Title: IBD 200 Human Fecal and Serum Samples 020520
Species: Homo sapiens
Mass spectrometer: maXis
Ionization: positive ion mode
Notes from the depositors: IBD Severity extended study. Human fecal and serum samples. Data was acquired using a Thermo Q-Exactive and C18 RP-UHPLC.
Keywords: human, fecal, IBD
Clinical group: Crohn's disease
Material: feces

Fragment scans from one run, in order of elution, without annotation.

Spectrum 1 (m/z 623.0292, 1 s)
M/Z | int
--- | ---
623.0316 | 100
540.0070 | 90
477.9884 | 32
558.0148 | 27
455.9879 | 17
393.9695 | 17
475.9943 | 15
541.0078 | 12
415.9706 | 11
331.9535 | 8
413.9763 | 8
351.9619 | 6
289.9431 | 5
457.9814 | 5

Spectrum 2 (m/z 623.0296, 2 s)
M/Z | int
--- | ---
623.0320 | 100
540.0060 | 92
558.0162 | 35
477.9883 | 27
475.9942 | 18
393.9712 | 13
415.9710 | 13
455.9879 | 12
413.9766 | 9
331.9545 | 8
541.0070 | 8
457.9829 | 5
351.9589 | 4
353.9554 | 4

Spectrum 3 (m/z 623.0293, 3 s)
M/Z | int
--- | ---
623.0319 | 100
540.0062 | 93
477.9888 | 36
558.0179 | 31
393.9701 | 18
475.9943 | 15
455.9877 | 15
413.9780 | 13
415.9740 | 11
541.0092 | 11
331.9518 | 7
351.9610 | 6
457.9854 | 4
559.0189 | 4
269.9374 | 4
353.9535 | 4

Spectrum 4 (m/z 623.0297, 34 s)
M/Z | int
--- | ---
623.0316 | 100
540.0060 | 74
558.0145 | 27
477.9877 | 26
393.9708 | 16
475.9932 | 15
455.9886 | 14
413.9744 | 10
541.0107 | 10
415.9694 | 9
331.9530 | 7
351.9583 | 6
457.9818 | 5
478.9869 | 5
289.9426 | 4
353.9553 | 3

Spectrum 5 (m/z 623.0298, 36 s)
M/Z | int
--- | ---
623.0313 | 100
540.0049 | 88
477.9876 | 30
558.0160 | 28
393.9710 | 15
455.9864 | 14
475.9912 | 14
413.9742 | 10
541.0095 | 9
415.9728 | 8
331.9550 | 6
289.9400 | 5
351.9605 | 5
478.9843 | 4
353.9588 | 4

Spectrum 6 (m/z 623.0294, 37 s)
M/Z | int
--- | ---
623.0315 | 100
540.0056 | 84
477.9903 | 36
558.0176 | 26
393.9706 | 20
455.9865 | 16
475.9926 | 15
541.0080 | 12
415.9719 | 11
413.9747 | 11
331.9532 | 7
457.9836 | 6
351.9584 | 5
125.9910 | 5
478.9881 | 4
559.0215 | 4

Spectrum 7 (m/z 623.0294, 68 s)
M/Z | int
--- | ---
623.0316 | 100
540.0069 | 85
558.0161 | 25
477.9886 | 25
393.9699 | 19
455.9856 | 14
475.9922 | 14
415.9730 | 11
541.0086 | 10
413.9759 | 7
331.9510 | 6
457.9808 | 6
351.9602 | 5
289.9436 | 5
478.9840 | 4

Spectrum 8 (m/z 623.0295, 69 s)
M/Z | int
--- | ---
623.0315 | 100
540.0059 | 85
477.9893 | 36
558.0187 | 26
475.9937 | 16
455.9872 | 13
415.9707 | 11
393.9729 | 11
541.0074 | 11
351.9586 | 8
413.9774 | 7
331.9521 | 6
478.9855 | 5
457.9817 | 5
289.9431 | 5

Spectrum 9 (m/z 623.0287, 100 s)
M/Z | int
--- | ---
623.0316 | 100
540.0060 | 84
477.9882 | 36
558.0168 | 26
475.9943 | 19
393.9717 | 15
455.9848 | 12
415.9735 | 11
541.0049 | 9
413.9762 | 9
331.9558 | 8
351.9600 | 8
353.9541 | 5
457.9805 | 5
289.9422 | 4

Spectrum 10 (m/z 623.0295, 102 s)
M/Z | int
--- | ---
623.0320 | 100
540.0068 | 88
477.9879 | 30
558.0169 | 25
475.9929 | 14
393.9716 | 14
415.9708 | 12
455.9892 | 12
541.0082 | 10
413.9785 | 9
331.9531 | 7
351.9611 | 5
457.9884 | 4
353.9530 | 4

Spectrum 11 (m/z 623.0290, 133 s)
M/Z | int
--- | ---
623.0311 | 100
540.0054 | 89
477.9884 | 31
558.0198 | 29
475.9925 | 16
455.9860 | 15
393.9692 | 14
415.9704 | 11
541.0084 | 9
413.9767 | 9
457.9831 | 6
289.9432 | 5
331.9549 | 5
351.9619 | 5
291.9405 | 4
559.0260 | 4
478.9890 | 4
373.9672 | 4

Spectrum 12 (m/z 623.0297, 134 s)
M/Z | int
--- | ---
623.0319 | 100
540.0070 | 86
477.9886 | 28
558.0150 | 27
475.9942 | 17
393.9699 | 14
455.9877 | 13
415.9714 | 11
541.0087 | 10
331.9544 | 8
413.9791 | 7
478.9838 | 6
289.9430 | 4
457.9850 | 4
353.9599 | 4
351.9563 | 4

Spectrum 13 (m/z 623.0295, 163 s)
M/Z | int
--- | ---
623.0305 | 100
540.0051 | 87
558.0177 | 34
477.9887 | 30
475.9944 | 17
393.9706 | 12
455.9886 | 11
331.9537 | 9
415.9687 | 8
541.0059 | 8
457.9830 | 8
413.9781 | 8
289.9420 | 5
351.9578 | 5
353.9559 | 4
478.9851 | 4
373.9634 | 4

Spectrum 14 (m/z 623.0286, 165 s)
M/Z | int
--- | ---
623.0309 | 100
540.0065 | 76
558.0166 | 24
477.9897 | 22
475.9919 | 17
455.9878 | 16
393.9715 | 12
415.9737 | 10
541.0092 | 7
413.9772 | 7
331.9528 | 7
457.9836 | 5
373.9620 | 4

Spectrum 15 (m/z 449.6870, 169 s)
M/Z | int
--- | ---
230.1125 | 100
209.1020 | 89
213.0853 | 43
70.0656 | 40
104.0507 | 30
110.0693 | 27
308.1714 | 20
423.1991 | 20
192.0756 | 19
181.1076 | 18
210.1048 | 12
231.1155 | 9
209.1406 | 8
88.0400 | 7
330.1260 | 7
133.0600 | 7
214.0862 | 7
116.0683 | 7

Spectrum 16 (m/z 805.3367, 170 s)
M/Z | int
--- | ---
805.3434 | 100
433.1709 | 26
129.1021 | 22
585.2495 | 18
244.1279 | 18
226.1198 | 13
213.0854 | 12
373.1716 | 11
355.1613 | 10
434.1733 | 9
716.2938 | 6
435.1746 | 5
130.1056 | 4
415.1799 | 4
227.0696 | 4
245.1324 | 4
622.0529 | 4
677.3210 | 3

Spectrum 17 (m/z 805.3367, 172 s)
M/Z | int
--- | ---
805.3448 | 100
129.1010 | 22
433.1734 | 15
226.1183 | 14
373.1685 | 13
716.2837 | 8
244.1246 | 8
336.1143 | 5
213.0911 | 5
434.1841 | 5

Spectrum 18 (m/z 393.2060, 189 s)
M/Z | int
--- | ---
393.2094 | 100
120.0814 | 14
227.1257 | 10
216.0872 | 9
249.1367 | 7
86.0963 | 6
300.1077 | 6
70.0652 | 6
118.0663 | 5

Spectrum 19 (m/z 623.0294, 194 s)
M/Z | int
--- | ---
623.0314 | 100
540.0054 | 88
477.9895 | 29
558.0157 | 25
475.9926 | 15
393.9697 | 14
455.9848 | 14
541.0090 | 10
415.9716 | 10
413.9757 | 10
331.9522 | 9
351.9606 | 5
289.9414 | 5
457.9838 | 5
353.9553 | 4
478.9863 | 4

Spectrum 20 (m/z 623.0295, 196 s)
M/Z | int
--- | ---
540.0052 | 100
623.0316 | 94
477.9898 | 34
558.0168 | 31
393.9700 | 20
455.9858 | 20
475.9926 | 18
415.9728 | 12
413.9769 | 12
541.0083 | 11
331.9493 | 9
351.9609 | 7
478.9805 | 5
457.9861 | 4
289.9438 | 4
559.0172 | 4
395.9644 | 4

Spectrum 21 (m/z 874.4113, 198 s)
M/Z | int
--- | ---
401.2046 | 100
874.4191 | 44
402.2033 | 28
502.2597 | 16
474.2167 | 15
456.2118 | 13
758.3428 | 9
284.1214 | 9
438.1999 | 7
253.1401 | 6
342.1624 | 6
757.3437 | 6
373.1712 | 6
383.1860 | 6
86.0946 | 5
838.3912 | 5
326.0975 | 5
553.2622 | 5

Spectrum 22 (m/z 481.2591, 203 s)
M/Z | int
--- | ---
481.2604 | 100
120.0801 | 16
70.0658 | 7
136.0757 | 5
169.0958 | 4
195.0661 | 4
279.1447 | 4

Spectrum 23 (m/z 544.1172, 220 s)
M/Z | int
--- | ---
368.0864 | 100
535.7604 | 50
152.0688 | 31
369.0910 | 22
184.0399 | 20
536.2556 | 17
536.7693 | 9
185.0499 | 7
120.0777 | 7
335.1058 | 7
227.1041 | 6
122.0606 | 6
86.0948 | 5
156.0982 | 5
544.1223 | 5
70.0637 | 5
537.7701 | 4
153.0722 | 4

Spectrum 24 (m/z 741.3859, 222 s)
M/Z | int
--- | ---
741.3879 | 100
343.1977 | 1
442.1346 | 1
217.1182 | 1

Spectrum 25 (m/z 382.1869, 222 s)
M/Z | int
--- | ---
382.1884 | 100
187.1419 | 11
261.1371 | 10
181.0275 | 8
84.0803 | 6
86.0968 | 6
379.7030 | 6
305.1611 | 6
133.0841 | 5

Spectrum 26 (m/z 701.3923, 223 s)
M/Z | int
--- | ---
701.3919 | 100
698.3643 | 10
644.0101 | 5
699.3718 | 3
187.1045 | 2
89.0585 | 2
564.2639 | 2
472.2175 | 2

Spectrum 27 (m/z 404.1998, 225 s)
M/Z | int
--- | ---
404.2014 | 100
89.0587 | 9
401.6930 | 8
402.1996 | 5
217.0976 | 4
120.0792 | 4
99.0443 | 3
230.1439 | 3
171.1110 | 3
393.1971 | 3
391.1920 | 3
401.2001 | 3

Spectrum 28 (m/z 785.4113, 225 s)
M/Z | int
--- | ---
785.4130 | 100
133.0869 | 4
177.1105 | 3
99.0439 | 2

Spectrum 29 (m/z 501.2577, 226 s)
M/Z | int
--- | ---
501.2600 | 100
498.2532 | 8
498.7555 | 8
133.0857 | 6
86.0965 | 5
129.0994 | 5
89.0596 | 4
261.1287 | 4
499.7514 | 4
229.1567 | 4
327.2297 | 3

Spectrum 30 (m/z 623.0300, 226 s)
M/Z | int
--- | ---
623.0328 | 100
540.0060 | 90
477.9899 | 40
558.0159 | 29
475.9943 | 18
455.9839 | 16
393.9689 | 15
541.0079 | 12
413.9723 | 12
415.9732 | 9
331.9539 | 8
289.9435 | 7
269.9348 | 6
457.9856 | 5
351.9646 | 5
125.9911 | 4
559.0166 | 4
416.9585 | 4

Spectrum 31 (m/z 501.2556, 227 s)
M/Z | int
--- | ---
501.2599 | 100
498.2494 | 38
499.2545 | 14
498.7494 | 11
133.0838 | 10
89.0580 | 9
226.0753 | 7
333.1548 | 7
243.1243 | 6
305.1562 | 6
482.2138 | 5

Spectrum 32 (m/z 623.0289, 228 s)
M/Z | int
--- | ---
623.0316 | 100
540.0060 | 89
477.9884 | 36
558.0179 | 26
475.9952 | 16
455.9874 | 14
393.9696 | 14
415.9706 | 12
413.9752 | 12
541.0048 | 11
331.9519 | 8
457.9837 | 7
351.9609 | 5
478.9844 | 5
290.9231 | 5
289.9419 | 4

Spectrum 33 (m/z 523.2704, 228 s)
M/Z | int
--- | ---
523.2706 | 100
520.2647 | 11
520.7582 | 5
521.2603 | 5
134.0865 | 4
177.1125 | 4
89.0592 | 4
133.0843 | 3
173.0767 | 3
235.1040 | 3
243.1240 | 3
345.1852 | 2
393.2121 | 2
195.1240 | 2
459.2129 | 2
350.0843 | 2
361.1902 | 2
490.7700 | 2

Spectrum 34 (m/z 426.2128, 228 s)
M/Z | int
--- | ---
426.2133 | 100
89.0583 | 10
423.2047 | 6
133.0831 | 5
402.9917 | 5
305.1532 | 4
70.0650 | 3
234.1222 | 3
347.1673 | 3
233.0770 | 3
423.7038 | 3
424.2360 | 3
86.0950 | 3

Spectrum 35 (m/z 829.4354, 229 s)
M/Z | int
--- | ---
829.4437 | 100
433.7395 | 6
681.2632 | 5

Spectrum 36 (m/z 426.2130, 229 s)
M/Z | int
--- | ---
426.2160 | 100
423.2080 | 8
423.7015 | 7
89.0588 | 6
120.0825 | 6
289.8060 | 4
129.0548 | 4
391.1883 | 4
122.0668 | 4
259.9438 | 4

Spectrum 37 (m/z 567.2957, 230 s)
M/Z | int
--- | ---
567.2990 | 100
565.2923 | 17
564.2858 | 10
437.2364 | 6
133.0881 | 5
84.0442 | 5
501.1804 | 5
89.0626 | 4
195.1223 | 4
226.1590 | 4
387.0291 | 4
436.1825 | 4
534.2948 | 4
525.2964 | 4

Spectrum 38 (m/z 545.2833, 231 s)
M/Z | int
--- | ---
545.2841 | 100
542.2756 | 13
542.7830 | 7
89.0587 | 7
133.0859 | 6
543.2785 | 4
217.1029 | 3
393.2069 | 3
543.7731 | 2
349.1813 | 2
305.1540 | 2
177.1125 | 1
261.1309 | 1
173.0785 | 1
157.1337 | 1
159.0920 | 1
86.0948 | 1
134.0867 | 1

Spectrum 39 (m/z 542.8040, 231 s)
M/Z | int
--- | ---
133.0834 | 100
89.0588 | 72
177.1099 | 55
217.1035 | 42
534.2927 | 40
120.0770 | 31
173.0801 | 30
437.2383 | 29
349.1933 | 25
283.1786 | 25
137.0583 | 23
419.2301 | 22
267.1134 | 21
87.0410 | 19
287.1453 | 19
221.1340 | 18
113.0584 | 18
155.0685 | 17

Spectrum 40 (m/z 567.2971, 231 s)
M/Z | int
--- | ---
567.2954 | 100
339.1667 | 27
89.0603 | 24
565.2905 | 15
564.7839 | 14
137.0585 | 12
133.0827 | 10
177.1101 | 10
287.1485 | 7
155.0674 | 6
564.2993 | 6
120.0779 | 6
331.1756 | 6
340.1622 | 6
452.2468 | 5
353.1288 | 5
195.1201 | 5
301.1675 | 5

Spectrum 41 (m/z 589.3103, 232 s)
M/Z | int
--- | ---
589.3118 | 100
587.3033 | 8
586.8018 | 7
586.3111 | 7
261.1389 | 5
303.1723 | 4
89.0581 | 4
120.0791 | 4
133.0876 | 4
349.1783 | 3
229.1529 | 3
243.1262 | 3
177.1068 | 3
437.2313 | 3
157.1313 | 2

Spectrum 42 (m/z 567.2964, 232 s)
M/Z | int
--- | ---
567.2974 | 100
237.1226 | 18
564.2886 | 14
339.1649 | 12
564.7885 | 9
89.0585 | 9
133.0845 | 7
265.1159 | 6
565.2921 | 5
177.1116 | 4
452.2514 | 3
243.1239 | 3
437.2367 | 3
229.1159 | 3
340.1695 | 3
211.1097 | 3
101.0710 | 3
118.0867 | 2

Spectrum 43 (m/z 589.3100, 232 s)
M/Z | int
--- | ---
589.3114 | 100
133.0849 | 9
587.3050 | 8
177.1099 | 6
437.2331 | 6
586.7975 | 6
266.0860 | 5
586.3071 | 4
89.0597 | 4
331.1680 | 4
577.9130 | 3
295.1085 | 3
521.2547 | 3
587.2368 | 3
579.7648 | 3
229.1488 | 3
448.8306 | 3
587.7988 | 3

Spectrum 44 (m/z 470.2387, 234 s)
M/Z | int
--- | ---
470.2405 | 100
303.1674 | 7
467.2392 | 6
166.0893 | 4
86.0945 | 4
355.1945 | 4

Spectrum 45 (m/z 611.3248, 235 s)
M/Z | int
--- | ---
611.3232 | 100
89.0588 | 18
133.0840 | 18
608.3192 | 17
177.1107 | 12
349.1748 | 8
437.2412 | 7
608.8214 | 7
375.1982 | 6
303.1675 | 5
113.0609 | 5
327.2011 | 5
592.3800 | 4
371.2285 | 4
600.3274 | 4
506.1723 | 4
586.3150 | 3
609.7643 | 3

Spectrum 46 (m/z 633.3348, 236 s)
M/Z | int
--- | ---
633.3387 | 100
630.3327 | 19
133.0881 | 8
177.1098 | 7
630.8260 | 7
89.0593 | 6
437.2338 | 5
261.1293 | 5
305.1548 | 4
631.3312 | 4
375.1964 | 4
134.0870 | 4
463.2454 | 3
565.2925 | 3
217.1003 | 3
481.2617 | 3
589.3102 | 3
221.1356 | 3

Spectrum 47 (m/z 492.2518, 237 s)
M/Z | int
--- | ---
492.2525 | 100
86.0963 | 7
252.1250 | 7
243.1287 | 6
393.2108 | 6
291.1656 | 5
111.0434 | 5
396.2735 | 5
489.2425 | 5
132.1109 | 5
198.1209 | 5

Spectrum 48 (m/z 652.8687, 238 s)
M/Z | int
--- | ---
133.0839 | 100
177.1124 | 93
89.0593 | 50
305.1637 | 37
481.2637 | 33
393.2086 | 29
131.0713 | 25
519.3123 | 23
261.1315 | 22
349.1964 | 21
525.2850 | 20
482.2583 | 19
243.1168 | 19
622.3154 | 19
111.0412 | 18
157.0832 | 17
351.1172 | 16
201.1093 | 15

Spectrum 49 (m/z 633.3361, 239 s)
M/Z | int
--- | ---
633.3382 | 100
630.3320 | 12
133.0853 | 11
630.8317 | 6
89.0602 | 6
631.3315 | 4
437.2323 | 3
481.2657 | 3
177.1118 | 3
261.1315 | 2
393.2084 | 2
305.1537 | 2
349.1863 | 2
217.1033 | 1
525.2922 | 1
622.3456 | 1
134.0874 | 1
631.8276 | 1

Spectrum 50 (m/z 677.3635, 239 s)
M/Z | int
--- | ---
677.3653 | 100
674.8702 | 11
89.0590 | 10
674.3589 | 7
481.2626 | 7
675.3584 | 5
318.1327 | 5
177.1148 | 5
666.3741 | 4
431.2085 | 4
261.1272 | 3
393.2136 | 3
349.1831 | 3
133.0836 | 3
305.1615 | 3
525.2756 | 3
418.2214 | 3
667.3734 | 3

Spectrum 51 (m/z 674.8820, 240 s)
M/Z | int
--- | ---
133.0852 | 100
666.3776 | 62
89.0610 | 45
481.2658 | 44
177.1097 | 39
437.2365 | 36
283.1753 | 35
393.2095 | 34
666.8797 | 31
265.1681 | 30
239.1456 | 27
243.1196 | 26
641.3304 | 25
525.2883 | 25
173.0885 | 22
305.1461 | 22
215.1445 | 21
600.3206 | 21

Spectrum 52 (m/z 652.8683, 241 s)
M/Z | int
--- | ---
133.0844 | 100
89.0594 | 69
177.1105 | 51
305.1562 | 29
349.1824 | 26
644.3638 | 23
481.2597 | 21
437.2400 | 21
261.1302 | 20
419.2238 | 19
134.0884 | 15
393.2080 | 14
195.1218 | 14
644.8553 | 13
95.0470 | 12
283.1700 | 12
90.0627 | 11
287.1426 | 10

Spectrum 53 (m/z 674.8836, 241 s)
M/Z | int
--- | ---
133.0858 | 100
177.1118 | 44
89.0598 | 36
283.1718 | 29
305.1579 | 26
195.1189 | 24
87.0455 | 21
375.1974 | 21
239.1509 | 18
287.1527 | 16
481.2571 | 14
565.2911 | 11
134.0880 | 11
349.1847 | 11
415.2532 | 10
521.2545 | 10
666.8905 | 10
327.1999 | 9

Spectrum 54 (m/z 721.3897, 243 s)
M/Z | int
--- | ---
721.3922 | 100
133.0844 | 22
718.8921 | 14
89.0603 | 14
718.3907 | 12
177.1100 | 12
719.4013 | 7
525.2886 | 6
710.9131 | 5
437.2325 | 5
415.2564 | 5
372.2278 | 5
719.4438 | 4
710.3947 | 4
173.0830 | 4
243.1184 | 4
459.2858 | 4
719.7775 | 4

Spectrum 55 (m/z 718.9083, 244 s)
M/Z | int
--- | ---
177.1117 | 100
89.0569 | 50
525.2906 | 45
327.2041 | 40
133.0844 | 36
284.1766 | 29
375.1952 | 24
221.1387 | 23
309.1980 | 22
437.2397 | 21
331.1750 | 20
481.2568 | 19
305.1677 | 19
710.3930 | 19
287.1420 | 18
283.1744 | 17
710.9021 | 17
219.1271 | 17

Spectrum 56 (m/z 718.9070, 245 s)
M/Z | int
--- | ---
133.0846 | 100
177.1113 | 46
718.8997 | 40
89.0594 | 39
710.9060 | 28
710.3964 | 21
375.1963 | 13
134.0902 | 13
393.2112 | 11
221.1310 | 11
481.2578 | 10
525.2886 | 10
327.1956 | 10
87.0452 | 10
173.0766 | 9
415.2514 | 9
131.0716 | 9
283.1713 | 9

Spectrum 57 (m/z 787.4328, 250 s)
M/Z | int
--- | ---
787.4279 | 100
784.4212 | 18
776.4369 | 15
133.0832 | 14
177.1127 | 11
776.9443 | 9
785.4396 | 8
784.9247 | 7
221.1356 | 6
87.0445 | 5
375.2023 | 5
761.1940 | 5
525.2770 | 4
181.0890 | 4
624.3650 | 4

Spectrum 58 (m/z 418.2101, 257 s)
M/Z | int
--- | ---
294.1353 | 100
295.1372 | 24
235.1197 | 11
249.1366 | 9
120.0785 | 6
250.1400 | 4
236.1241 | 3
233.1046 | 3
218.0361 | 2
234.1152 | 2
279.1086 | 2
159.0684 | 2
418.2143 | 2
70.0637 | 2
121.0855 | 2
126.0193 | 2

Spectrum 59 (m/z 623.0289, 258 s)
M/Z | int
--- | ---
623.0314 | 100
540.0065 | 92
477.9896 | 35
558.0164 | 30
475.9957 | 18
455.9857 | 18
393.9694 | 16
415.9706 | 15
541.0051 | 12
413.9768 | 9
457.9801 | 6
331.9547 | 6
289.9402 | 5
351.9575 | 5
333.9480 | 4
290.9261 | 4
559.0215 | 4
395.9748 | 4

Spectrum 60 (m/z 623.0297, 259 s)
M/Z | int
--- | ---
623.0316 | 100
540.0055 | 81
477.9903 | 29
558.0210 | 28
475.9954 | 18
393.9704 | 14
413.9747 | 11
455.9897 | 11
541.0056 | 10
415.9744 | 8
351.9603 | 7
331.9550 | 6
559.0219 | 5
290.9267 | 4

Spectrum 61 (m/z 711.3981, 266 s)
M/Z | int
--- | ---
227.1753 | 100
326.2445 | 78
199.1788 | 48
425.3122 | 37
588.3754 | 21
489.3114 | 20
711.4020 | 20
327.2460 | 17
426.3137 | 14
475.2897 | 14
397.3204 | 14
589.3788 | 13
499.2431 | 12
228.1769 | 12
598.8165 | 11
560.3824 | 11
362.2099 | 10
199.1441 | 10

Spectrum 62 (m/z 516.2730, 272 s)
M/Z | int
--- | ---
516.2762 | 100
396.3212 | 34
397.3307 | 16
267.1190 | 5
137.0570 | 4

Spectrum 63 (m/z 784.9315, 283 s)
M/Z | int
--- | ---
326.2441 | 100
425.3109 | 77
227.1746 | 75
784.9323 | 55
588.3776 | 50
199.1811 | 34
589.3787 | 32
327.2480 | 27
426.3123 | 25
572.7811 | 24
489.3040 | 23
475.2890 | 22
491.2507 | 22
560.3779 | 21
313.1577 | 16
397.3178 | 16
590.3816 | 15
228.1755 | 14

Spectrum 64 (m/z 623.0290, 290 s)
M/Z | int
--- | ---
623.0317 | 100
540.0058 | 88
477.9894 | 32
558.0153 | 27
475.9914 | 19
393.9685 | 19
455.9847 | 17
413.9783 | 11
415.9684 | 11
541.0060 | 9
331.9514 | 9
289.9445 | 8
351.9577 | 6
478.9900 | 6
311.9484 | 5
457.9851 | 5
125.9920 | 5

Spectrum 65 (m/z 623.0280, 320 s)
M/Z | int
--- | ---
623.0308 | 100
540.0064 | 85
477.9892 | 29
558.0154 | 23
455.9868 | 19
393.9699 | 16
415.9721 | 12
475.9948 | 12
541.0100 | 10
413.9746 | 8
331.9513 | 6
559.0199 | 6
353.9512 | 4
457.9813 | 4

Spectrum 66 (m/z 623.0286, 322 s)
M/Z | int
--- | ---
623.0308 | 100
540.0051 | 79
477.9883 | 30
558.0142 | 20
455.9876 | 16
393.9695 | 16
475.9921 | 14
415.9691 | 13
351.9587 | 11
413.9797 | 9
541.0074 | 7
331.9512 | 7
457.9800 | 6
125.9916 | 5
289.9428 | 4
395.9640 | 4
559.0125 | 4
478.9915 | 4

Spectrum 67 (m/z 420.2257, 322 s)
M/Z | int
--- | ---
295.1438 | 100
166.0860 | 30
130.0643 | 29
296.1454 | 27
235.1224 | 8
136.0757 | 7
180.0964 | 7
280.1194 | 7
167.0877 | 7
277.1308 | 6
124.0740 | 6
223.1121 | 4
153.0192 | 4
91.0521 | 4
236.1297 | 4
131.9034 | 4
164.0706 | 4

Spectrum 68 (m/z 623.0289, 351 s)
M/Z | int
--- | ---
623.0315 | 100
540.0055 | 86
477.9889 | 25
558.0156 | 22
455.9875 | 14
393.9687 | 12
475.9926 | 10
413.9745 | 10
541.0045 | 9
331.9509 | 7
415.9703 | 7
457.9850 | 5
559.0129 | 4
289.9416 | 4
351.9586 | 4
290.9277 | 4

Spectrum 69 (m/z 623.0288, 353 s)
M/Z | int
--- | ---
623.0324 | 100
540.0066 | 96
477.9901 | 34
558.0162 | 23
393.9712 | 21
455.9865 | 18
475.9934 | 16
541.0095 | 12
415.9718 | 10
413.9769 | 10
289.9422 | 7
331.9525 | 7
457.9844 | 6
287.9473 | 6
351.9609 | 5
248.9778 | 5
602.0174 | 4
416.9570 | 4

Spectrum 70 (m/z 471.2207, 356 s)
M/Z | int
--- | ---
435.2483 | 100
413.2637 | 22
436.2487 | 20
429.2281 | 14
80.9472 | 7
414.2726 | 7
137.0557 | 6
133.0977 | 6
469.2000 | 5
82.9451 | 5

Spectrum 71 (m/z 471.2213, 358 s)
M/Z | int
--- | ---
435.2483 | 100
436.2521 | 27
413.2699 | 25
80.9468 | 15
412.2219 | 9
414.2793 | 8
447.2402 | 6
465.2471 | 6
179.1409 | 6
209.0809 | 5
137.0570 | 4
111.0836 | 4
125.0207 | 4

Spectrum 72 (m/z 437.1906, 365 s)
M/Z | int
--- | ---
437.1940 | 100
121.1034 | 3
81.0679 | 3

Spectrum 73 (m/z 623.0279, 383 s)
M/Z | int
--- | ---
623.0295 | 100
540.0059 | 92
477.9896 | 39
558.0156 | 29
475.9913 | 19
393.9720 | 16
455.9854 | 13
331.9518 | 10
541.0070 | 9
415.9750 | 8
413.9805 | 7
478.9905 | 7
289.9432 | 6
269.9352 | 6
351.9546 | 5
291.9337 | 5
353.9562 | 4
309.9503 | 4

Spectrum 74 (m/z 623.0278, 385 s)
M/Z | int
--- | ---
623.0333 | 100
540.0059 | 92
477.9899 | 31
558.0139 | 29
413.9733 | 22
475.9928 | 19
455.9819 | 13
541.0081 | 11
415.9733 | 11
393.9670 | 10
331.9521 | 9
289.9408 | 6
395.9683 | 4
353.9535 | 4
248.9774 | 4
559.0154 | 4
351.9558 | 4
333.9486 | 4
